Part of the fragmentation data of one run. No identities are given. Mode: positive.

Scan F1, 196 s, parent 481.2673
481.2661	100
295.1033	11
471.4445	8
157.0193	8
271.1230	8
302.2131	8
322.2122	6
249.1069	5
283.1624	5

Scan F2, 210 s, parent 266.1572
266.1548	100
248.1431	25
181.0845	14
182.0948	10
195.1027	7
249.1495	7
183.1013	6
194.0976	5
220.1146	5
238.1605	5
111.0590	4
165.0952	3
235.1356	3
221.1176	3
246.1319	3
163.0725	3
185.0548	3
135.0443	3
167.0636	3
210.0846	3
246.0583	3
242.9052	3
156.0985	3
173.0858	3
207.0959	3
225.1055	3
264.1333	3
196.1114	3
236.1383	3
248.1935	3
250.1528	3
211.1015	2
208.1077	2
205.1255	2

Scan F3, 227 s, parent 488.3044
413.2639	100
471.2922	62
309.6746	57
431.5121	54
178.1221	53
259.9603	52
140.0779	51
470.2828	47
191.0258	38
144.0510	35
291.1417	35

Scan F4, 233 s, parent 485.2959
412.2870	100
413.2621	84
485.2889	84
430.2943	59
158.0803	55
213.1679	54
337.2485	53
173.1382	50
467.3186	49
426.0966	48
247.1255	47
466.3216	46
435.2590	45
253.1409	43
199.1513	41
295.1424	40
414.2701	38
448.3025	38
338.2567	37
301.1338	35
483.2307	34
319.2432	32
297.1046	31
431.3011	31

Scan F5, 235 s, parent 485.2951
337.2447	100
466.3119	93
485.2891	68
448.3017	52
431.2976	51
412.2832	50
338.2640	48
191.1014	46
483.1930	43
482.1967	42
413.2846	40
470.2840	35
310.3432	34
307.1179	32
430.2925	31
323.1089	30
449.3089	30
251.1569	29
177.1119	28
243.1487	26
137.0537	23
277.1805	23
467.3240	22
364.1742	21

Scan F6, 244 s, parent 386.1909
386.1875	100
195.0916	59
288.1488	17
134.0597	14
196.0940	11
210.1026	5
286.1341	5
289.1520	5
169.0914	4
132.0778	3
337.2093	3
383.2379	3
194.0844	3
106.0613	3
287.1378	3
188.1248	3
267.1050	3
159.1247	3
165.0928	3
224.0916	3
121.1019	2
134.0340	2
246.1552	2
174.0997	2
199.0692	2
123.0462	2
121.0631	2
355.1904	2
197.1048	2
199.1142	2
349.2119	2
190.0877	2
160.0801	2
201.0452	2
268.1158	2
192.0981	2

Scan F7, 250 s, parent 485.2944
485.2904	100
412.2835	95
430.2950	83
466.3165	66
448.3057	44
470.2898	40
337.2531	33
209.1321	33
413.2716	28
319.2410	27
431.2968	26
467.3228	21
227.1410	21
213.1664	20
227.1782	16
483.2955	15
471.2841	13
225.1635	12
338.2572	12
242.1989	11
107.0857	11
158.0832	11
354.1690	11
159.1230	11
468.3217	10
474.2509	10
304.1861	10
476.2796	10
442.2573	10
436.2468	9
320.2472	9
243.1735	9
205.1093	9
264.1754	9
295.2317	8
415.2908	8

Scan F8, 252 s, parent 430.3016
412.2839	100
413.2897	40
337.2538	37
209.1315	25
319.2405	19
213.1636	13
201.1272	11
171.1192	11
210.1098	11
183.1178	9
199.1495	9
338.2566	9
211.1530	9
414.2884	8
172.1140	8
214.1738	8
220.0901	8
237.1651	8
244.2213	8
159.1124	7
111.0465	7
212.1217	7
210.1357	7
397.1901	7
117.0687	7
130.0735	7
133.1032	7
170.1088	6
121.0710	6
137.1006	6
227.1447	6
121.0963	6
158.0824	6
215.1452	6
428.1971	6
428.2482	6

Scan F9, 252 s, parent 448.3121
412.2856	100
413.2879	32
430.2950	27
337.2540	20
227.1789	14
319.2397	13
199.1494	12
209.1355	12
431.2907	10
338.2543	10
213.1681	9
210.1473	8
293.2296	8
171.1172	8
197.1299	7
169.1042	7
211.1482	7
227.1402	7
229.1604	6
159.1163	6
239.1782	6
158.0848	6
119.0860	6
133.1007	6
414.2896	6
147.1158	6
448.3064	6
214.1670	6
255.1823	6
109.0665	5
177.1229	5
432.2981	5
433.2202	5
392.2550	5
183.1172	4
304.1966	4

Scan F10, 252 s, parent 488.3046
488.2990	100
430.2955	10
412.2863	10
470.2868	8
413.2720	7
486.2931	5
485.7879	4
337.2546	4
471.2907	4
486.2508	3
449.3094	3
431.3018	3
213.1547	3
227.1374	3
414.2773	3
476.7874	3
448.3045	2
185.1315	2
452.2653	2
485.2878	2
395.2502	2
476.2776	2
158.0847	2
225.1647	2
210.1243	2
467.3200	2
474.2614	2
396.2674	2
185.0993	2
442.2478	2
309.2444	2
486.8009	2
424.2509	2
137.0952	2
425.2488	2
485.1144	1

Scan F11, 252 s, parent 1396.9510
466.3174	100
931.6249	75
430.2934	63
932.6185	60
448.3050	48
467.3197	41
412.2865	32
431.2959	23
449.3095	22
450.3089	13
933.6220	9
934.6320	9
337.2488	8
468.3236	8
413.2908	7
432.2961	7
413.3482	6
338.1336	4
1345.4393	4
433.3175	4

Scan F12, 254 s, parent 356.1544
356.1494	100
162.0647	40
195.0907	19
145.0374	11
196.0957	10
220.0878	7
238.0945	7
275.2064	6
120.0426	5
119.0599	5
163.0699	5
354.1922	5
187.1410	4
338.2393	4
137.1299	4
211.0878	3
120.0644	3
171.1146	3
354.2350	3
203.1045	3
237.1095	3
140.1187	3
205.0945	3
189.0900	2
239.0970	2
353.2286	2

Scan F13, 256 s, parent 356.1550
356.1501	100
162.0648	34
195.0921	20
238.0977	16
140.1069	14
196.0904	10
119.0577	7
354.2350	7
220.0858	6
348.7181	6
269.1660	5
253.1369	5
117.0728	4
145.0387	4
303.2271	4
233.1498	3
315.1656	3

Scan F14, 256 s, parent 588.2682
588.2612	100
397.1698	16
296.1376	16
398.1668	15
412.1867	13
586.2517	11
311.1482	11
305.1795	11
585.3242	11
361.2339	10
133.0754	8
359.1680	8
120.0753	8
111.0443	8
201.1128	8
132.0473	8
249.1006	7
555.1132	7
555.3896	7
309.1992	7
411.1786	7
347.1848	6
331.1837	6
395.6561	6
310.1539	5
333.1955	5
371.1787	5
415.1991	5
307.1497	5
361.1639	5
554.3364	5
181.0865	5

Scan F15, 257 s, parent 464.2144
270.1251	100
464.2090	72
271.1268	23
195.0925	18
371.1515	18
313.1454	15
134.0599	11
119.0609	10
212.1174	9
220.0882	7
314.1467	5
372.1539	5
196.0937	4
412.2838	4

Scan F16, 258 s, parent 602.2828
602.2750	100
411.1799	42
412.1826	16
293.1314	13
174.0885	12
310.1601	11
600.2629	10
333.2086	9
401.1860	8
293.1665	8
400.2359	8
252.1257	7
169.0592	7
334.7341	7
289.7729	7
331.1860	6
132.0818	6
311.1625	6
504.2310	6
212.1273	6
175.0828	5
311.1247	5
377.1866	5
116.0712	5
105.0690	5
146.0988	5
220.0884	5
431.1653	5
411.2501	5
292.1439	5
491.1971	5
267.1069	5
357.1678	5
544.2263	5
308.1476	4
221.0862	4

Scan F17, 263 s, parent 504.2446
310.1563	100
504.2418	68
311.1583	47
292.1413	39
212.1162	37
502.3161	32
195.0914	29
411.1841	19
174.0895	19
313.1474	19
252.1089	16
412.1845	14
273.1848	13
250.1384	12
303.1924	11
314.1328	11
296.0596	11
339.1460	10
502.2347	10
121.0990	10
356.2008	10
308.1385	10
196.0973	9
135.0637	9
257.1071	9
501.2478	9
119.0620	9
162.1047	8
249.0782	8
107.0920	8
298.1404	8
393.1575	8
207.0566	8
216.0085	7
62.9232	7
258.1838	7

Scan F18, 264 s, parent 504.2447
310.1550	100
504.2384	84
212.1172	24
195.0934	22
292.1435	17
220.0882	16
134.0587	15
313.1444	13
411.1817	12
311.1569	12
314.1452	12
250.1329	11
149.0972	8
174.0906	7
412.1856	7
119.0630	7
95.0876	6
252.1162	6
487.2806	5
175.1075	5
312.1560	5
501.3724	5
308.1370	4
148.0728	4
173.1277	4
371.1315	4
121.0428	4
120.0645	4
213.1216	4
214.9967	4
175.9575	4
111.0465	4
132.0995	4
132.9999	4
145.0909	4
234.1043	4

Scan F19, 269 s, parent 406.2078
406.2018	100
212.1173	76
195.0905	40
94.0644	15
119.0592	13
313.1466	10
220.0862	9
105.0722	6
243.1748	6
252.0087	6
170.1158	6
213.1170	6
109.8780	6
223.1190	6
107.0837	6
165.1284	6
231.0184	6
291.1503	5
210.1132	5
286.1377	5
167.1057	4
314.1577	4
345.1422	4
403.2297	4
387.1910	4
296.1189	4
340.1139	4

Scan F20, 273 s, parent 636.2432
331.1883	100
636.2416	56
332.1978	20
411.1775	17
325.1962	16
349.2035	16
633.3613	16
249.0788	14
634.3673	12
357.2041	12
213.0779	12
633.2900	11
333.2028	11
355.1834	11
412.1852	10
253.0739	9
294.1325	9
353.1755	9
153.0228	9
285.1042	9
309.2049	9
358.2202	9
229.0789	9
445.1422	9
174.0894	8
292.1394	8
327.1842	8
514.2027	8
199.1407	8
282.3058	8
338.2393	8
446.1416	8
492.2981	8
254.0493	8
344.1259	8
364.1624	8

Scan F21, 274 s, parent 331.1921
331.1881	100
277.1791	10
137.0588	8
329.1693	8
278.1845	6
111.0466	5
195.0831	5
147.0762	4
189.1273	4
163.1083	4
267.0870	4
147.1176	4
278.2242	4
171.1177	4
197.0444	4
279.1880	4
167.1024	3
96.0852	3
293.1842	3
325.1685	3
189.0972	3
138.0618	3
107.0848	3
168.0948	3
157.1074	3
119.0809	3
249.1840	3
291.1658	3
123.1161	3
145.0975	3
285.1118	3
191.0750	2
289.0260	2
211.1097	2
233.1102	2
133.1043	2

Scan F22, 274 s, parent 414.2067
414.2015	100
119.0837	10
206.1069	7
371.7062	6
236.1380	6
353.1841	6
207.1047	5
279.2320	5
311.1333	5
231.0173	5
334.1856	4

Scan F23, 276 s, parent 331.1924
137.0568	100
329.1702	87
210.1006	79
121.1005	62
293.1579	61
145.0978	60
177.1202	57
159.1134	54
169.1058	54
174.0973	49
182.1097	49
243.1192	48
195.1338	46
257.1302	45
105.0693	44
134.9959	43
135.1160	43
220.1081	43
273.1420	43
275.2022	40
279.1796	40
99.0761	39
299.1635	38
106.0709	37
107.0817	37
174.0057	37
111.0488	36
131.0901	36
144.0911	36
257.1652	36
149.1072	35
150.0978	35
171.1113	34
139.0618	34
315.1989	34
123.0840	33

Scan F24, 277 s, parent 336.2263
334.2078	100
145.1011	32
265.1906	29
299.2050	29
133.0962	27
173.1005	27
131.0825	26
333.2015	23
163.1081	21
129.0683	19
159.1121	19
141.0777	18
135.0814	18
289.2246	18
320.2202	18
159.0779	17
149.0956	16
215.1217	15
105.0675	15
281.1890	15
321.2339	15
235.1328	14
107.0470	14
93.0688	14
319.1991	14
273.2211	13
317.2112	13
205.1223	13

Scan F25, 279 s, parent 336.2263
334.2113	100
299.2032	28
133.1004	28
255.1698	22
91.0549	21
180.0412	21
317.2115	21
301.2264	20
299.1460	20
173.1410	19
229.1093	19
241.2099	19
318.2662	18
147.1203	18
149.0667	17
267.0925	16
130.0706	16
319.2010	15
140.9955	15
155.0815	15
133.0664	15
159.1257	14
161.0929	14
179.1083	13
303.2356	13
333.1962	12

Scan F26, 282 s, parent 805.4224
414.1999	100
416.2001	32
415.2046	18
413.2692	9
335.2180	6
417.2041	6
331.1899	5
437.1994	5
317.9181	4
426.2115	4
313.1173	4
243.0261	4
397.1955	4
416.2672	3
802.2527	3
493.2386	3
803.4296	3
803.4927	3
363.2065	3
495.3091	3
498.2452	2
236.1260	2
407.2456	2
418.2104	2

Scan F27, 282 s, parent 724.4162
414.2019	100
416.2007	31
415.2057	31
331.1849	12
333.2026	10
329.1704	7
335.2176	6
417.2015	6
336.2228	5
722.3983	4
418.2011	4
437.1917	4
414.2603	4
332.1886	3
233.0803	3
721.3674	3
724.4104	3
357.1968	3
338.2654	3
396.1844	3
236.1274	3
391.2392	2
411.2117	2
539.2133	2
327.9606	2
561.2689	2
175.1143	2
228.0686	2
168.1785	2
389.2277	2
416.1507	2
295.1083	2
393.7095	2
224.1124	2
413.2214	2

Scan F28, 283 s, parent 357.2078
357.2032	100
140.1067	26
355.1883	20
274.1092	11
137.0630	10
111.0758	9
325.6632	9
131.0848	9
129.0660	9
142.0810	9
125.0934	8
261.0794	8
324.2270	8
158.1232	7
141.1062	6
123.0843	6
277.2335	6
288.1302	6
337.1941	6
167.0074	5
209.1217	5

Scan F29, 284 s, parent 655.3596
655.3497	100
349.2001	61
331.1872	60
347.1555	37
267.0902	27
365.1616	25
249.0770	22
283.0855	20
350.2036	19
329.1420	16
265.0771	16
253.0779	15
345.1993	13
332.1947	12
235.0656	12
247.0657	11
284.0904	10
255.0982	10
268.0910	10
348.1564	10
348.2197	9
301.0941	9
333.2014	9
383.1784	9
366.1660	9
345.1658	8
217.0544	8
209.0445	8
277.1763	7
179.0337	7
285.0999	6
346.1606	6
271.0842	6
314.1740	6
197.0463	6
250.0846	6

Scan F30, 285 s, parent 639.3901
331.1883	100
332.1910	18
333.2023	17
335.2181	4
334.2062	3

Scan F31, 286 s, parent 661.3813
353.1694	100
331.1875	72
659.3831	63
357.2028	44
349.1989	41
355.1837	40
347.1548	26
333.2039	22
335.2195	18
332.1909	17
241.0866	15
249.0822	15
350.2048	15
358.2075	14
235.0700	14
267.0895	13
354.1699	12
367.1600	12
661.3912	12
265.0750	12
351.1824	12
352.2408	11
399.2062	11
658.3703	10
283.0858	10
396.1965	10
356.1780	10
295.1090	10
285.1113	9
658.3146	9
335.1579	9
378.2226	8
225.1140	8
659.3358	8
255.0934	8
273.1487	8

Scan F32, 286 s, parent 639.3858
331.1883	100
333.2042	23
332.1910	18
334.2070	6
335.2191	6
249.1115	3
329.1725	2
349.1935	2

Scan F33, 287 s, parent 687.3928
331.1878	100
353.1677	23
379.1913	20
332.1905	17
333.2069	17
375.2106	15
377.2276	15
357.2036	14
461.1116	12
383.2188	12
685.3854	12
349.1990	11
687.3844	11
335.2180	10
395.2055	10
350.2074	9
485.1956	8
381.2014	8
329.1758	8
379.2469	8
684.4014	7
382.1960	7
685.0770	7
355.1818	7
365.2068	7
381.3192	7
360.1998	7
378.2421	7
463.1152	7
223.0674	7
684.3095	7
338.2656	7
400.2158	6
277.0538	6
203.0667	6
399.2047	6

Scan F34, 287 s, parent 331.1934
331.1887	100
295.2284	1
249.1081	1
223.0659	1
145.1006	1
121.0991	1
195.1393	1
276.1940	1
329.1670	1
187.1113	1
203.0633	1
149.0972	1
275.2034	1
255.1821	1
107.0899	1
135.0605	1
241.9762	1
115.0513	1
123.1220	1
219.1354	1
223.1844	1
231.1333	1
177.0900	1
159.1132	1
105.0662	1
107.0479	1
257.1982	1
227.0618	1
141.0792	1
157.0157	1
272.0844	1

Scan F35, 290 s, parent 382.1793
382.1747	100
339.2283	14
344.1946	12
137.0570	10
380.2414	9
247.1420	8
380.1624	7
283.1607	7
249.1686	6
145.1089	6
299.1971	5

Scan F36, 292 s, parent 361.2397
361.2351	100
140.1073	41
359.2211	32
123.0795	9
303.2336	6
133.1007	6
325.2217	6
175.1115	5
270.0576	5
171.1237	5
336.9971	5
263.1659	5
139.0159	5
261.0868	5
339.8398	5
158.1185	5
150.0930	5
105.0786	4
291.2278	4
185.1143	4
324.2124	4
157.1016	4
317.1375	3
141.1075	3
345.1043	3
121.0562	3

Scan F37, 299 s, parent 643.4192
333.2050	100
334.2078	21
335.2176	12
336.2220	2

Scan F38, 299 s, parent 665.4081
357.2034	100
333.2039	87
359.2210	48
355.1841	27
358.2066	27
334.2040	19
356.1910	13
267.0858	12
662.3959	11
360.2289	11
353.1773	11
663.3996	10
331.1890	9
367.1785	8
335.2170	8
355.2461	8
321.2300	7
329.1647	7
661.4005	7
328.1699	6
361.2370	6
162.1445	6
509.6180	6
349.1621	6
374.6727	6
254.0844	6
268.0962	6
518.2972	5
398.1807	5
149.0935	5
349.2028	5
353.2348	5
396.1928	5
183.1205	5
343.1826	5
385.1849	5

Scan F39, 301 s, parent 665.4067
357.2034	100
333.2033	46
335.2205	25
349.2003	23
359.2183	20
396.1836	20
358.2038	17
355.1876	14
275.1607	12
334.2101	12
237.0762	12
331.1905	10
160.1751	9
663.4084	9
393.1908	9
371.2096	9
403.6730	8
256.1841	8
281.1109	8
205.1380	8
206.1447	8
335.0835	8
403.2336	8
399.2180	8
236.1310	8
351.1947	8
448.1577	8
213.1157	7
377.2639	7
259.0698	7
662.4030	7
223.0705	7
301.1060	7
325.1451	7
369.2007	7
303.2422	6

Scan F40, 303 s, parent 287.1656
287.1634	100
203.1033	5
173.0909	5
181.0991	5
235.0562	5
130.0779	5
225.1346	5
106.0870	4
105.0682	4
183.0043	4
193.0388	3
251.2078	3
235.2027	3

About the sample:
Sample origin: Cyanobacteria
Instrument: maXis
Preparation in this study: Crude extracts of field-collected cyanobacteria analysed by LC-MS/MS on a Bruker maXis instrument.
Material: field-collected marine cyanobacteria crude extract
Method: maXis LC-MS/MS
Study: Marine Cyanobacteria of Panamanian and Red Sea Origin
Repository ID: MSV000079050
